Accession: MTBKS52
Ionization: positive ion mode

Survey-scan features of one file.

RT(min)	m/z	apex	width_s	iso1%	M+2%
0.72	201.973	1.1e2	4	-	-
0.72	644.851	1.1e2	3	-	-
0.72	244.868	9.4e1	4	-	-
0.73	114.987	2.0e2	4	15	22
0.73	214.913	1.0e2	3	-	-
0.76	320.861	1.1e3	2	-	-
0.77	526.751	2.6e2	3	-	-
0.77	442.790	2.2e2	3	-	-
0.78	542.724	6.6e2	3	-	-
0.78	458.764	5.6e2	3	-	-
0.78	544.724	4.0e2	3	-	-
0.78	460.764	2.6e2	4	-	-
0.78	274.872	2.6e2	3	-	-
0.78	294.843	1.2e2	3	-	-
0.79	716.604	3.4e2	2	-	-
0.79	464.724	3.3e2	3	-	-
0.79	548.684	2.9e2	3	-	-
0.79	718.605	2.8e2	2	-	-
0.79	634.642	2.6e2	2	-	-
0.79	800.564	2.4e2	2	-	-
0.79	722.570	2.1e2	2	-	-
0.79	802.561	1.9e2	3	-	-
0.79	700.630	1.8e2	3	-	-
0.79	970.474	1.2e2	2	-	-
0.79	784.586	1.2e2	2	-	-
0.79	290.842	3.0e3	3	-	-
0.79	206.880	1.7e3	4	-	-
0.79	122.922	1.1e3	4	-	-
0.79	292.843	1.0e3	3	-	-
0.79	208.883	5.5e2	3	-	-
0.79	124.923	2.3e2	3	-	-
0.79	291.849	1.5e2	3	-	-
0.79	958.478	1.0e2	2	-	-
0.79	874.515	9.4e1	3	-	-
0.80	706.589	1.3e2	2	-	-
0.80	708.589	1.3e2	2	-	-
0.80	622.628	1.3e2	2	-	-
0.81	208.970	1.3e3	4	-	-
0.81	210.969	2.1e2	2	-	-
0.82	204.870	2.6e2	2	-	-
0.83	185.030	1.0e3	2	-	-
0.83	104.099	6.4e2	2	-	-
0.83	171.015	4.2e2	2	-	-
0.83	175.117	3.2e2	2	-	-
0.84	105.110	1.2e2	2	-	-
0.85	148.055	6.8e2	2	-	-
0.85	130.044	5.9e2	4	-	-
0.85	102.053	1.7e2	4	-	-
0.86	147.074	5.5e2	4	-	-
0.86	215.017	2.4e2	4	-	-
0.86	104.068	2.3e2	3	-	-
0.88	219.024	1.8e2	4	-	-
0.89	455.107	1.3e3	3	-	-
0.89	564.213	1.1e2	2	-	-
0.90	138.052	3.4e2	3	-	-
0.90	457.107	2.1e2	3	-	-
0.91	263.012	5.7e2	12	-	-
0.91	148.059	4.4e2	6	-	-
0.92	293.061	3.4e2	3	-	-
0.92	489.187	3.1e2	4	-	-
0.92	161.091	1.6e2	4	-	-
0.93	348.064	1.1e3	3	16	-
0.93	543.125	9.6e2	3	21	15
0.93	276.115	6.1e2	3	-	-
0.93	335.059	5.0e2	2	-	-
0.93	325.108	4.8e2	3	-	-
0.93	116.068	2.9e2	3	-	-
0.93	127.037	2.3e2	3	-	-
0.93	123.054	1.5e2	3	-	-
0.93	685.235	1.4e2	2	-	-
0.93	523.181	1.2e2	3	-	-
0.93	361.135	1.1e2	2	-	-
0.93	514.117	1.1e2	4	-	-
0.93	476.164	1.0e2	6	-	-
0.93	163.059	1.0e2	3	-	-
0.94	365.102	4.4e2	10	20	-
0.94	503.203	2.4e2	3	-	-
0.94	1065.300	2.3e2	3	51	-
0.94	484.111	1.8e2	3	24	-
0.94	145.047	1.5e2	4	-	-
0.94	1407.424	1.5e2	3	-	-
0.94	707.209	1.4e2	3	-	-
0.94	1032.292	1.0e2	2	-	-
0.94	525.147	1.0e2	3	-	-
0.95	381.062	3.8e3	9	-	-
0.95	382.071	1.3e3	5	-	-
0.95	383.073	9.1e2	6	17	-
0.95	723.187	6.5e2	3	27	14
0.95	365.099	4.8e2	6	19	-
0.95	613.148	1.1e2	4	-	-
0.95	738.149	9.6e1	5	-	-
0.96	460.197	4.3e2	3	-	-
0.96	118.084	3.1e2	4	10	-
0.96	277.030	2.1e2	7	15	-
0.97	517.000	2.1e2	8	18	27
0.97	859.112	1.6e2	6	35	-
0.99	242.987	4.2e2	4	-	-
0.99	623.057	1.1e2	3	-	-
1.00	280.943	9.8e1	4	-	-
1.24	276.118	1.3e2	5	-	-
1.33	484.111	3.0e2	3	-	-
1.33	118.084	2.5e2	3	10	-
1.34	348.062	1.1e3	3	18	-
1.34	277.028	1.4e2	3	17	-
1.34	364.061	1.1e2	3	-	-
1.34	217.129	1.1e2	4	-	-
1.35	185.006	1.1e2	5	-	-
1.43	133.030	1.0e2	7	-	-
1.44	150.057	1.7e2	6	11	-
1.50	227.016	1.2e2	4	-	-
1.51	242.989	2.2e2	5	-	-
1.51	169.011	1.7e2	4	14	-
1.52	393.979	3.3e2	5	-	-
1.52	111.006	1.0e2	4	-	-
1.52	230.991	1.0e2	5	-	-
1.53	437.968	3.1e2	4	-	-
1.53	129.016	2.8e2	5	-	-
1.53	438.975	2.7e2	4	-	-
1.53	139.001	2.7e2	5	10	-
1.53	215.015	1.8e2	4	-	-
1.56	337.085	2.4e2	5	35	-
1.80	123.042	3.6e2	6	11	1
1.82	643.163	5.5e2	3	30	16
1.82	514.119	1.3e2	4	-	-
1.83	322.078	4.8e2	3	36	-
1.83	330.055	2.6e2	4	-	-
1.84	332.131	2.0e2	4	-	-
1.89	182.074	7.4e2	3	-	-
1.89	613.152	6.4e2	3	26	14
1.89	165.050	5.6e2	8	-	-
1.89	136.073	3.2e2	5	14	-
1.89	101.022	1.4e2	5	8	-
1.89	147.043	1.4e2	4	-	-
1.89	183.082	1.2e2	5	-	-
1.89	307.075	4.0e2	4	34	-
1.89	346.051	2.6e2	3	13	-
1.89	484.111	1.3e2	4	28	-
1.89	308.081	1.0e2	3	-	-
1.90	407.993	1.1e2	4	17	-
1.96	348.067	4.2e2	3	18	-
1.97	132.098	4.5e2	4	-	-
1.99	269.105	5.0e2	3	-	-
1.99	136.059	4.3e2	2	13	-
2.05	133.105	9.4e1	4	12	-
2.05	132.095	6.1e2	3	-	-
2.05	152.055	2.5e2	4	-	-
2.05	284.097	1.3e2	4	17	-
2.11	346.110	1.4e2	3	-	-
2.13	334.158	1.1e2	4	-	-
2.16	229.153	1.1e2	5	-	-
2.19	261.142	1.4e2	3	-	-
2.27	335.128	1.2e2	3	-	-
2.31	538.120	9.7e1	4	-	-
2.44	305.116	1.0e2	3	-	-
2.47	247.126	1.4e2	3	-	-
2.55	120.072	7.5e2	2	-	-
2.55	167.089	2.5e2	3	10	-
2.55	121.082	2.0e2	3	-	-
2.60	311.120	9.6e1	2	-	-
2.61	434.150	1.2e2	5	24	-
2.62	368.094	1.0e2	2	-	-
2.65	384.112	2.7e2	3	-	-
2.68	281.148	1.5e2	3	-	-
2.71	404.143	1.5e2	9	-	-
2.71	308.090	1.3e2	3	-	-
2.71	242.098	1.2e2	3	-	-
2.72	220.115	3.7e2	4	15	-
2.72	404.148	1.3e2	8	26	-
2.74	219.131	2.5e2	3	-	-
2.79	308.087	9.8e1	4	-	-
2.86	233.147	1.4e2	3	-	-
2.91	363.159	1.1e2	3	-	-
2.93	474.166	6.3e2	3	-	-
2.93	319.134	1.8e2	3	21	-
3.04	298.093	1.1e2	3	-	-
3.05	501.120	1.8e2	3	-	-
3.09	231.168	1.0e2	4	-	-
3.10	235.141	3.1e2	3	18	-
3.15	448.187	8.1e2	3	26	-
3.20	205.093	5.6e2	2	-	-
3.20	189.070	2.5e2	3	-	-
3.21	593.190	1.7e2	2	28	-
3.24	307.166	1.6e2	4	-	-
3.26	561.237	2.9e2	3	-	-
3.35	231.168	3.1e2	3	-	-
3.35	757.213	1.3e2	3	42	-
3.41	599.154	9.2e1	4	-	-
3.47	787.223	1.4e2	4	-	-
3.51	611.155	2.2e2	3	-	-
3.55	347.127	4.3e2	3	17	-
3.56	279.135	1.2e2	3	-	-
3.57	438.183	2.9e2	3	-	-
3.61	582.147	3.0e3	3	32	7
3.61	1161.281	4.2e2	2	56	21
3.61	563.134	2.3e2	3	-	-
3.61	580.141	2.0e2	3	-	-
3.61	603.127	1.8e2	4	28	-
3.61	436.171	1.6e2	12	-	-
3.61	1741.433	1.5e2	3	76	-
3.61	613.134	1.3e2	4	-	-
3.61	1215.204	1.1e2	3	-	-
3.61	579.128	1.1e2	4	-	-
3.64	438.185	3.0e2	3	-	-
3.65	177.053	1.3e2	4	-	-
3.67	449.103	1.0e2	4	27	-
3.71	401.158	1.2e2	2	-	-
3.78	595.162	3.9e2	3	-	-
3.78	265.152	1.2e2	2	-	-
3.81	581.123	6.6e3	5	-	-
3.81	582.148	3.4e3	7	-	-
3.81	563.138	2.6e2	4	32	-
3.81	580.136	2.3e2	6	-	-
3.81	584.158	1.9e2	4	-	-
3.81	579.130	1.5e2	3	-	-
3.81	1215.210	1.2e2	4	52	-
3.84	727.201	1.5e2	3	-	-
3.85	408.174	2.9e2	3	-	-
3.85	603.129	2.1e2	6	37	-
3.85	406.161	1.8e2	12	24	-
3.86	613.137	1.8e2	5	36	-
3.86	1214.196	1.1e2	3	-	-
3.86	634.064	9.3e1	3	-	-
3.86	583.152	1.1e3	6	22	-
3.86	1161.287	4.3e2	3	52	21
3.86	245.183	2.3e2	3	-	-
3.86	1741.423	1.8e2	3	73	42
3.87	422.156	1.2e2	2	-	-
3.88	1146.294	1.9e2	2	30	-
3.89	566.150	3.1e3	3	29	6
3.89	547.140	3.1e2	2	30	-
3.89	587.132	1.6e2	2	25	-
3.89	1129.296	1.5e2	2	-	-
3.90	233.082	9.5e1	2	-	-
3.92	1221.304	3.7e2	3	59	-
3.92	612.724	1.7e2	3	-	-
3.92	664.069	1.6e2	4	-	-
3.92	1831.460	1.5e2	3	89	51
3.93	612.159	5.1e3	3	36	9
3.93	449.102	4.6e2	3	25	-
3.93	610.147	3.0e2	4	-	-
3.93	643.148	1.8e2	4	37	-
3.93	665.072	1.6e2	4	33	36
3.94	633.139	1.9e2	4	-	-
3.94	609.139	1.6e2	5	-	-
3.94	1274.222	1.3e2	3	109	51
3.95	515.130	1.1e2	3	-	-
3.98	422.154	1.2e2	3	-	-
4.00	595.159	5.8e2	3	30	10
4.00	581.146	2.5e2	5	29	14
4.02	337.052	1.2e2	5	-	-
4.03	209.153	1.5e2	3	-	-
4.03	652.801	2.2e2	3	80	-
4.03	357.112	1.6e2	2	-	-
4.06	566.151	2.8e3	3	31	-
4.06	245.183	2.4e2	3	-	-
4.06	1151.277	9.7e1	2	-	-
4.07	547.140	2.3e2	3	35	-
4.08	727.201	2.2e2	4	36	-
4.08	340.067	9.3e2	3	-	-
4.08	341.081	2.5e2	4	-	-
4.08	730.041	2.4e2	2	54	-
4.08	1068.109	1.3e2	3	-	-
4.09	437.985	1.1e2	3	-	-
4.12	449.092	3.1e3	2	-	-
4.12	450.105	9.7e2	3	26	-
4.12	448.095	1.9e2	3	-	-
4.12	431.092	1.2e2	2	-	-
4.14	773.186	2.4e2	3	-	-
4.15	587.131	2.3e2	5	39	11
4.16	566.151	4.0e3	4	31	6
4.16	547.139	4.7e2	4	36	-
4.16	1129.296	2.1e2	3	69	-
4.16	1151.277	1.7e2	4	55	31
4.16	1183.216	1.3e2	3	-	-
4.16	1182.209	1.1e2	3	-	-
4.17	1693.443	1.7e2	3	83	44
4.19	563.202	1.2e2	3	-	-
4.29	596.163	5.4e3	4	37	8
4.29	433.107	6.9e2	3	23	6
4.29	1242.229	2.0e2	3	95	47
4.29	1211.303	1.9e2	4	-	-
4.29	596.902	1.8e2	3	-	-
4.29	598.390	1.5e2	3	-	-
4.30	648.074	2.1e2	4	-	-
4.30	649.079	1.8e2	5	27	31
4.30	552.306	1.1e2	3	-	-
4.30	617.144	2.5e2	5	-	-
4.34	480.217	7.9e2	3	29	-
4.35	741.201	1.3e2	4	-	-
4.38	179.068	1.3e2	3	-	-
4.39	758.192	5.6e3	3	34	8
4.39	565.149	3.7e2	4	27	-
4.39	779.175	1.8e2	2	45	-
4.39	1513.380	1.7e2	2	81	-
4.39	756.185	1.6e2	3	-	-
4.40	755.178	9.3e1	3	-	-
4.41	647.153	1.8e2	5	-	-
4.42	787.200	6.4e3	3	38	12
4.42	626.175	5.1e3	3	33	9
4.42	482.232	5.6e2	3	32	6
4.42	463.118	3.3e2	3	24	-
4.42	626.761	2.0e2	2	-	-
4.42	627.972	1.7e2	3	-	-
4.42	679.091	1.2e2	4	-	-
4.42	819.195	9.9e1	3	39	16
4.42	1412.370	9.5e1	3	49	-
4.43	647.156	2.2e2	5	-	-
4.43	678.084	1.4e2	4	-	-
4.43	1302.250	9.5e1	4	97	-
4.46	480.217	6.8e2	3	30	-
4.46	579.170	1.0e2	7	37	25
4.50	771.207	1.6e2	3	-	-
4.51	482.232	4.2e2	3	30	-
4.51	801.219	1.3e2	2	34	-
4.52	653.129	1.6e2	4	42	-
4.52	683.137	1.3e3	3	32	9
4.54	279.168	1.4e2	3	-	-
4.56	433.107	8.4e2	3	26	-
4.58	757.194	3.8e2	3	37	17
4.59	787.203	3.2e2	4	33	-
4.60	788.204	1.2e2	4	-	-
4.63	347.164	2.2e2	3	24	-
4.64	339.068	4.3e2	3	18	-
4.65	503.183	9.0e2	4	30	9
4.65	311.125	2.8e2	3	-	-
4.65	341.136	2.5e2	3	-	-
4.65	669.161	2.2e2	4	-	-
4.65	323.126	1.8e2	3	-	-
4.65	543.178	1.5e2	3	43	-
4.65	520.194	9.8e1	4	-	-
4.65	358.137	9.6e1	3	32	-
4.66	757.193	1.1e3	4	44	13
4.66	593.144	2.4e2	3	-	-
4.68	787.200	2.4e2	3	-	-
4.68	147.043	1.2e2	4	-	-
4.72	463.117	8.2e2	3	26	5
4.74	449.104	4.9e2	3	25	-
4.74	339.071	1.8e2	3	-	-
4.77	321.056	2.0e2	2	15	-
4.77	479.116	1.9e2	3	31	-
4.84	823.198	1.3e2	4	-	-
4.85	802.223	3.6e3	3	34	8
4.86	741.184	1.0e4	2	-	-
4.86	742.198	3.9e3	3	31	9
4.86	763.177	1.1e2	3	43	-
4.87	772.208	6.6e3	4	33	8
4.87	331.077	7.9e2	3	-	-
4.87	493.128	7.6e2	3	26	-
4.87	1541.417	1.1e2	3	90	48
4.88	825.128	1.1e2	4	40	-
4.89	793.188	2.1e2	4	-	-
4.91	655.180	5.7e2	3	32	11
4.91	347.072	1.8e2	3	-	-
4.91	385.124	1.4e2	3	-	-
4.92	301.071	9.6e1	2	-	-
4.95	515.148	3.9e2	3	28	-
4.96	567.166	9.5e1	2	-	-
5.01	671.186	1.0e2	4	-	-
5.01	594.261	1.1e2	15	-	-
5.02	569.313	1.1e2	3	-	-
5.03	639.186	2.2e3	3	32	9
5.06	609.178	2.1e2	3	27	10
5.06	655.182	1.3e2	3	-	-
5.08	158.961	9.7e1	26	-	-
5.09	347.074	9.7e1	3	-	-
5.10	577.149	1.1e3	3	31	-
5.11	447.181	1.6e2	3	-	-
5.12	625.171	5.4e2	3	33	10
5.12	317.029	1.1e2	3	14	-
5.12	741.197	1.7e3	3	44	11
5.14	787.201	1.3e2	4	-	-
5.15	801.217	2.4e2	3	42	-
5.17	771.207	1.2e3	3	42	15
5.18	639.191	1.6e2	4	24	-
5.23	353.082	4.5e2	3	22	-
5.26	859.184	6.6e2	3	-	-
5.29	493.110	4.6e3	2	-	-
5.29	494.123	2.3e3	4	-	-
5.29	985.252	2.1e3	3	46	18
5.29	495.136	7.3e2	4	19	-
5.30	331.080	1.6e2	4	-	-
5.30	1038.165	1.2e2	4	91	-
5.31	829.180	1.3e2	6	44	-
5.31	522.243	1.3e2	5	27	-
5.32	214.178	1.6e2	3	16	-
5.32	955.238	9.9e1	3	-	-
5.33	463.117	6.1e2	3	26	-
5.34	507.110	1.4e2	4	32	-
5.40	835.264	9.7e1	3	43	-
5.47	659.189	1.4e2	4	34	-
5.51	831.227	9.1e2	3	43	-
5.51	493.128	7.2e2	4	26	8
5.51	331.077	9.6e1	5	-	-
5.53	719.212	9.8e2	4	38	11
5.53	515.148	3.0e2	3	-	-
5.53	754.253	1.1e2	4	-	-
5.54	689.201	9.8e2	3	38	12
5.54	759.206	1.9e2	3	-	-
5.56	835.259	9.3e1	4	48	-
5.57	801.222	1.9e2	3	-	-
